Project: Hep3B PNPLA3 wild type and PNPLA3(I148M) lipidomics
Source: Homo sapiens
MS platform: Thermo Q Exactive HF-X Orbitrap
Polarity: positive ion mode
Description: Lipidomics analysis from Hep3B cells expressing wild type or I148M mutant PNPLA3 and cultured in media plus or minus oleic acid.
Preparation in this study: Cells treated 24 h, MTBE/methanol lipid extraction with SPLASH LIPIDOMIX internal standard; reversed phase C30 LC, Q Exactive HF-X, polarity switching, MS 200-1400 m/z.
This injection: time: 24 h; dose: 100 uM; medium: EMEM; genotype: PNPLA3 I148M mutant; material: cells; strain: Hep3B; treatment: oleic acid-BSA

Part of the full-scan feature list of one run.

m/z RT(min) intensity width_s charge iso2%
986.8113 19.30 7.8e5 4 - -
367.3354 19.30 6.7e5 5 - -
914.7295 19.30 6.6e5 4 - -
683.6084 19.32 4.5e6 134 - -
1022.8157 19.32 4.4e6 4 1 56
1001.7526 19.32 2.4e6 5 1 -
1433.0219 19.32 1.6e6 8 1 -
599.5027 19.32 1.5e6 10 1 -
866.7783 19.32 1.2e6 5 - -
536.4377 19.32 6.6e5 4 - -
204.0979 19.32 6.1e5 201 - -
900.7645 19.33 2.8e6 14 1 -
865.6657 19.33 2.7e6 6 1 -
1497.0497 19.33 2.5e6 11 1 -
369.3513 19.33 2.5e6 6 - -
886.7472 19.33 1.6e6 9 - -
370.3546 19.33 1.1e6 4 - -
886.7873 19.33 9.8e5 11 1 -
915.6841 19.35 6.8e6 7 1 -
994.8407 19.35 2.1e6 6 1 -
545.4560 19.35 1.7e6 8 1 -
892.6873 19.35 1.1e6 6 - -
537.5350 19.35 9.8e5 24 - -
853.7257 19.35 7.8e5 4 - -
394.3527 19.35 7.7e5 18 - -
950.7807 19.36 6.5e6 7 1 -
937.7834 19.36 3.2e6 7 1 -
603.5343 19.36 2.5e6 14 - -
895.6541 19.36 1.6e6 4 - -
595.4716 19.36 1.5e6 5 - -
785.6631 19.36 1.2e6 7 - -
339.2890 19.36 1.0e6 17 - -
338.3415 19.36 9.5e5 137 - -
507.4408 19.36 7.2e5 4 - -
549.4875 19.37 6.5e6 8 1 -
873.6938 19.37 5.6e6 4 1 -
754.6929 19.37 3.4e6 6 1 -
1721.4610 19.37 2.4e6 5 1 67
902.6281 19.37 2.0e6 6 - -
889.6670 19.37 1.9e6 6 1 -
886.9808 19.37 1.9e6 6 - -
878.7307 19.37 1.8e6 6 - -
1746.4603 19.37 1.5e6 5 - -
887.9733 19.37 1.3e6 6 - -
1697.4541 19.37 1.3e6 4 - -
384.3254 19.37 1.0e6 25 - -
1752.4272 19.37 1.0e6 7 1 61
223.6845 19.37 9.2e5 7 - -
747.6624 19.37 9.0e5 36 - -
921.8585 19.39 4.2e6 5 - -
1747.4757 19.39 2.8e6 6 1 -
1771.4755 19.39 2.6e6 5 1 -
523.4724 19.39 2.6e6 7 1 -
1459.0359 19.39 2.5e6 13 1 41
912.7660 19.39 1.6e6 6 - -
903.6457 19.39 1.1e6 14 - -
663.6395 19.39 1.0e6 27 - -
223.6900 19.39 9.2e5 7 - -
420.3321 19.39 7.9e5 9 - -
1823.5080 19.40 6.7e6 5 1 78
1797.4907 19.40 6.2e6 6 1 80
912.6582 19.40 4.0e6 5 - -
928.9843 19.40 3.9e6 3 - -
903.7416 19.40 3.7e6 5 1 -
649.5196 19.40 3.4e6 7 1 -
921.6868 19.40 3.0e6 5 - -
961.7966 19.40 2.7e6 5 - -
930.0111 19.40 2.6e6 6 1 -
913.6483 19.40 2.6e6 5 - -
230.1881 19.40 1.5e6 7 - -
1804.4525 19.40 1.4e6 5 - -
921.2589 19.40 1.3e6 8 - -
920.2523 19.40 1.2e6 3 - -
230.4454 19.40 9.9e5 5 - -
887.7515 19.40 9.4e5 9 - -
1709.4596 19.40 9.4e5 5 - -
621.4875 19.42 3.9e6 5 1 -
962.8148 19.42 3.8e6 8 1 22
992.8261 19.42 2.3e6 8 - -
1828.4607 19.42 2.0e6 5 1 91
623.5024 19.42 1.8e6 7 - -
230.1948 19.42 1.3e6 7 - -
230.4392 19.42 1.1e6 7 - -
546.2851 19.42 8.8e5 11 - -
778.7655 19.42 8.6e5 5 - -
822.7551 19.43 5.3e6 5 1 -
1849.5212 19.43 1.9e6 4 1 97
809.7336 19.43 1.3e6 12 - -
561.4872 19.43 1.3e6 10 - -
535.4714 19.43 1.2e6 12 - -
1735.4722 19.43 9.2e5 5 - -
615.4868 19.43 6.6e5 9 - -
938.3268 19.45 9.7e5 5 - -
527.4343 19.45 5.2e5 9 - -
796.7384 19.46 6.8e6 5 1 -
1022.8155 19.46 6.3e6 5 1 -
888.7639 19.46 2.3e6 11 - -
947.9022 19.46 1.9e6 6 - -
993.8296 19.46 1.4e6 13 - -
853.6675 19.46 7.8e5 5 - -
942.8107 19.46 5.2e5 5 - -
967.7146 19.48 5.1e6 5 1 34
1002.8103 19.48 3.5e6 5 1 28
1565.4133 19.48 2.3e6 5 1 64
988.8312 19.48 1.8e6 4 1 -
887.7086 19.48 1.2e6 4 1 -
908.8238 19.48 9.8e5 8 1 -
1876.5400 19.48 9.1e5 4 - -
602.5221 19.48 8.1e5 4 - -
760.6744 19.48 7.7e5 9 - -
647.5037 19.48 7.6e5 4 - -
679.6345 19.48 7.4e5 10 - -
1266.1321 19.48 7.4e5 4 - -
726.6915 19.48 6.5e5 5 - -
944.8213 19.48 6.0e5 6 - -
271.1515 19.48 5.6e5 5 - -
837.6932 19.49 3.4e6 7 1 -
369.3512 19.49 2.0e6 10 1 -
863.7108 19.49 1.8e6 6 1 -
1548.3876 19.49 1.1e6 4 1 -
589.5181 19.49 8.6e5 4 - -
931.9153 19.49 8.4e5 5 - -
987.8091 19.49 7.5e5 5 - -
1485.0514 19.49 7.5e5 5 - -
940.7962 19.49 7.0e5 4 - -
971.8430 19.49 6.2e5 5 - -
512.3002 19.49 6.1e5 7 - -
391.2838 19.49 5.8e5 6 - -
968.9157 19.51 2.1e6 4 1 27
882.8088 19.51 2.0e6 8 1 -
969.8350 19.51 1.8e6 20 - -
889.7688 19.51 1.4e6 12 - -
993.7295 19.51 1.3e6 6 1 -
747.6635 19.51 1.1e6 7 - -
1451.9903 19.51 1.0e6 7 - -
862.7481 19.51 9.9e5 17 - -
707.6047 19.51 9.2e5 10 1 -
915.7818 19.51 8.8e5 4 - -
563.5027 19.51 7.6e5 6 - -
645.6300 19.51 5.4e5 5 - -
723.5106 19.51 5.3e5 5 - -
383.3306 19.52 3.6e6 5 - -
1421.0195 19.52 3.4e6 11 1 61
977.7546 19.52 2.9e6 9 1 39
984.8032 19.52 2.1e6 7 1 -
1430.0103 19.52 2.1e6 12 1 -
951.8833 19.52 2.0e6 5 1 -
811.6775 19.52 1.8e6 14 1 -
1010.8176 19.52 1.2e6 5 - -
913.7255 19.52 1.1e6 16 - -
743.6773 19.52 6.4e5 9 - -
275.2771 19.52 5.7e5 6 - -
282.2790 19.54 9.3e5 141 - -
688.5205 19.54 9.0e5 184 - -
1026.8295 19.54 8.0e5 6 - -
941.7960 19.54 6.8e5 4 - -
891.6838 19.55 5.9e6 7 1 27
854.7316 19.55 1.5e6 6 - -
1267.1614 19.55 1.3e6 4 1 -
1250.1389 19.55 1.2e6 4 1 -
468.3896 19.55 6.4e5 12 - -
926.7811 19.57 6.5e6 6 1 23
571.4729 19.57 2.5e6 5 1 -
912.8006 19.57 2.5e6 6 1 -
863.2903 19.57 1.7e6 6 1 -
878.3158 19.57 1.5e6 6 - -
970.8400 19.57 1.2e6 10 - -
974.8633 19.57 9.3e5 6 - -
1749.4922 19.58 6.6e6 5 1 -
1723.4751 19.58 3.7e6 5 1 -
879.7429 19.58 3.6e6 5 1 -
699.6033 19.58 3.2e6 99 - -
938.8167 19.58 3.2e6 5 1 -
1697.4611 19.58 1.7e6 4 - -
512.4157 19.58 1.2e6 311 - -
217.6845 19.58 8.9e5 5 - -
917.6985 19.60 7.7e6 7 1 31
952.7963 19.60 7.5e6 7 1 31
984.8768 19.60 7.1e6 172 - -
1775.5055 19.60 5.6e6 5 1 85
597.4879 19.60 3.2e6 5 1 -
625.5187 19.60 2.9e6 8 1 -
888.9712 19.60 2.5e6 6 - -
1456.0271 19.60 2.4e6 8 1 33
904.6717 19.60 2.3e6 5 - -
1754.4481 19.60 1.9e6 5 1 69
905.6880 19.60 1.5e6 5 - -
1780.4631 19.60 1.3e6 5 1 -
224.1943 19.60 1.1e6 6 - -
890.7771 19.60 1.1e6 13 - -
224.1882 19.60 1.1e6 6 - -
1432.0177 19.60 1.0e6 7 - -
217.6901 19.60 9.7e5 6 - -
1478.0030 19.60 9.0e5 7 - -
879.3297 19.60 7.9e5 5 - -
1801.5204 19.61 4.5e6 5 - -
958.7850 19.61 3.8e6 5 - -
1803.5312 19.61 2.6e6 5 - -
889.9616 19.61 1.7e6 5 - -
639.5819 19.61 1.1e6 13 - -
927.7405 19.63 7.6e6 6 1 24
1705.4347 19.63 2.1e6 3 - -
651.5346 19.63 1.9e6 7 - -
1000.8996 19.63 1.1e6 11 - -
1699.4754 19.64 7.3e6 5 1 -
1673.4603 19.64 5.1e6 5 1 -
906.7617 19.64 1.9e6 15 - -
683.6568 19.64 1.9e6 112 - -
1704.4310 19.64 1.3e6 4 - -
1648.4494 19.66 2.5e6 3 - -
813.9083 19.66 2.4e6 5 - -
827.6557 19.66 2.4e6 5 - -
863.7878 19.66 1.9e6 6 - -
841.6674 19.67 5.0e6 7 1 -
861.7658 19.67 3.2e6 7 - -
803.7112 19.67 2.4e6 5 - -
1602.3853 19.67 2.3e6 4 1 78
1737.4944 19.67 2.3e6 4 - -
520.5084 19.67 2.1e6 4 - -
815.6521 19.67 2.1e6 6 - -
658.5959 19.67 1.7e6 24 - -
704.6292 19.67 1.5e6 29 - -
1730.4482 19.67 1.5e6 8 - -
205.1809 19.67 1.5e6 13 - -
205.1860 19.67 1.5e6 11 - -
1571.4133 19.69 6.7e6 5 1 66
1712.4814 19.69 1.7e6 4 - -
851.7520 19.69 1.6e6 7 - -
713.6553 19.69 1.3e6 8 - -
302.7883 19.69 1.2e6 8 - -
1499.0660 19.69 1.2e6 13 - -
1628.3966 19.70 3.9e6 5 1 51
1654.4157 19.70 2.9e6 6 1 104
867.6842 19.72 7.4e6 12 - -
996.8021 19.72 5.9e6 5 1 -
888.7986 19.72 3.6e6 11 1 -
904.7883 19.72 2.9e6 10 - -
211.6845 19.72 1.6e6 12 - -
438.3787 19.72 1.3e6 93 - -
927.7413 19.73 7.5e6 6 - -
829.7283 19.73 1.8e6 13 - -
830.7315 19.73 1.6e6 12 - -
230.6925 19.73 1.3e6 4 - -
211.9357 19.73 1.3e6 11 - -
623.5035 19.75 3.8e6 7 1 -
978.8114 19.75 3.4e6 6 1 -
1827.5363 19.75 2.5e6 4 1 -
1680.4313 19.75 2.3e6 11 - -
944.7187 19.75 2.1e6 14 - -
211.6903 19.75 1.6e6 10 - -
230.6981 19.75 1.3e6 4 - -
419.3154 19.75 9.1e5 10 - -
1777.5233 19.76 6.9e6 6 1 -
1802.5268 19.76 3.8e6 4 - -
960.8014 19.76 3.8e6 19 - -
929.7485 19.76 2.8e6 5 - -
1756.4635 19.76 1.8e6 4 - -
339.2894 19.76 1.7e6 9 - -
1461.0507 19.76 1.4e6 8 1 -
901.7267 19.78 5.1e6 5 1 -
920.7703 19.78 2.6e6 4 - -
597.4876 19.78 2.4e6 5 - -
914.8143 19.78 1.9e6 6 - -
968.8819 19.78 1.4e6 20 - -
903.7834 19.79 4.8e6 13 - -
868.6870 19.79 3.5e6 14 - -
879.7346 19.79 3.5e6 8 - -
1681.4345 19.79 3.1e6 9 1 -
1706.4463 19.79 2.9e6 8 1 65
1267.1602 19.79 2.8e6 4 1 -
917.6998 19.79 1.9e6 5 - -
1732.4627 19.79 1.6e6 5 - -
855.0167 19.79 1.6e6 5 - -
840.5915 19.79 1.4e6 12 - -
578.5221 19.81 5.5e6 5 1 -
1250.1368 19.81 3.9e6 4 1 -
947.8450 19.81 2.7e6 5 - -
894.7522 19.81 1.4e6 3 - -
218.4449 19.81 7.4e5 6 - -
854.0015 19.82 2.1e6 13 - -
839.5996 19.82 2.1e6 14 - -
881.3689 19.82 1.5e6 7 - -
719.6490 19.82 1.3e6 7 - -
1663.4735 19.82 1.1e6 5 - -
880.3530 19.84 2.3e6 7 - -
865.2836 19.84 2.1e6 7 - -
866.2732 19.84 1.5e6 6 - -
384.3261 19.84 1.4e6 6 - -
1638.4640 19.84 1.3e6 5 - -
782.7231 19.85 6.3e6 5 1 -
666.6583 19.85 2.2e6 21 - -
614.4835 19.85 1.7e6 20 - -
928.7953 19.87 6.8e6 10 1 24
893.7004 19.87 5.2e6 8 1 25
954.8118 19.87 5.1e6 5 1 -
987.8191 19.87 3.1e6 5 - -
986.8183 19.87 2.9e6 5 - -
985.8805 19.87 2.8e6 112 - -
961.8035 19.87 2.8e6 22 - -
855.7431 19.87 2.2e6 8 - -
888.7642 19.87 2.2e6 4 - -
759.6727 19.87 1.6e6 10 - -
916.7441 19.87 1.3e6 4 - -
1754.5247 19.88 7.1e6 6 - -
599.5034 19.88 6.9e6 7 1 -
665.5981 19.88 4.0e6 138 - -
627.5344 19.88 3.4e6 5 - -
919.7135 19.88 3.4e6 5 1 -
898.6823 19.88 3.0e6 4 - -
920.8260 19.88 2.1e6 5 1 -
906.7108 19.88 2.0e6 5 - -
838.7826 19.88 1.8e6 10 - -
1756.5347 19.88 1.6e6 4 - -
969.7295 19.90 6.6e6 7 1 41
718.6457 19.90 3.1e6 109 - -
1781.5460 19.90 2.6e6 5 - -
1051.8485 19.90 1.2e6 8 - -
990.8452 19.91 4.1e6 5 - -
953.8135 19.91 3.2e6 5 - -
237.2029 19.91 2.2e6 5 - -
931.7740 19.93 6.7e6 5 1 -
940.3095 19.93 3.9e6 5 - -
957.4096 19.93 3.5e6 5 - -
237.1958 19.93 3.1e6 6 - -
989.8303 19.93 2.9e6 6 - -
941.2985 19.93 2.8e6 5 - -
237.4469 19.93 1.9e6 6 - -
237.4534 19.93 1.9e6 6 - -
1791.5383 19.94 4.6e6 6 1 75
958.4252 19.94 3.1e6 5 - -
230.6923 19.94 2.0e6 4 - -
1765.5239 19.96 6.8e6 7 1 102
905.7568 19.96 4.2e6 6 1 -
563.5033 19.96 3.6e6 9 - -
1778.5260 19.97 6.6e6 9 - -
1739.5086 19.97 6.6e6 5 1 110
623.5032 19.97 6.5e6 4 1 -
978.8130 19.97 5.4e6 5 1 -
1801.5230 19.97 4.6e6 3 1 -
561.4878 19.97 4.5e6 8 - -
535.4721 19.97 4.1e6 10 - -
665.6549 19.97 3.9e6 233 - -
1713.4930 19.97 3.0e6 8 1 -
1651.4739 19.97 1.9e6 5 - -
214.4771 19.98 4.1e6 7 - -
562.4910 19.98 3.9e6 5 - -
943.7143 19.98 3.5e6 6 1 -
589.5188 19.98 3.2e6 10 1 -
1689.4899 19.98 3.1e6 7 1 64
526.4313 19.98 2.4e6 332 - -
1678.4958 19.98 2.3e6 6 - -
551.5033 20.00 5.8e6 5 1 -
901.7263 20.00 5.5e6 5 1 -
573.4878 20.00 4.7e6 6 - -
839.7100 20.00 4.3e6 6 1 -
917.6997 20.00 2.0e6 5 - -
564.5066 20.00 2.0e6 8 - -
890.7825 20.00 1.9e6 14 - -
944.8274 20.00 1.8e6 15 - -
962.8164 20.01 6.6e6 9 1 44
877.7249 20.01 6.1e6 5 1 28
1742.5242 20.01 4.3e6 11 1 -
1449.0512 20.01 2.9e6 14 1 41
702.6505 20.01 2.2e6 130 - -
1727.5064 20.01 2.1e6 5 - -
1703.5033 20.01 1.7e6 5 - -
1664.4776 20.01 1.7e6 15 - -
1052.8662 20.01 1.4e6 7 - -
653.5494 20.01 1.4e6 10 - -
482.4051 20.01 1.3e6 9 - -
881.7009 20.01 1.1e6 5 - -
338.3414 20.01 9.5e5 5 - -
865.7255 20.03 4.5e6 8 1 -
893.7000 20.03 2.2e6 5 - -
547.4717 20.03 2.0e6 5 - -
917.7990 20.03 1.9e6 5 - -
979.7717 20.03 1.2e6 4 - -
1818.5590 20.03 1.1e6 5 1 -
891.7412 20.04 3.5e6 4 1 -
587.5030 20.04 2.0e6 5 - -
963.9065 20.04 1.4e6 9 - -
1768.5363 20.06 4.8e6 13 1 -
1006.8402 20.06 3.4e6 5 1 -
1794.5561 20.06 3.2e6 10 - -
971.7461 20.06 3.2e6 7 - -
679.5663 20.06 2.4e6 5 - -
723.6011 20.06 2.3e6 7 - -
1458.0424 20.06 1.2e6 5 - -
669.6253 20.06 9.5e5 5 - -
934.0908 20.07 2.4e6 3 - -
658.5955 20.07 1.9e6 8 - -
988.8320 20.07 1.7e6 5 - -
945.7307 20.09 7.6e6 7 1 35
966.8423 20.09 4.7e6 6 - -
965.8296 20.09 3.9e6 5 - -
1820.5697 20.09 2.0e6 6 1 -
916.6306 20.11 5.8e6 6 - -
1836.5234 20.11 4.3e6 5 1 49
917.6211 20.11 4.0e6 5 - -
203.6208 20.11 1.4e6 4 - -
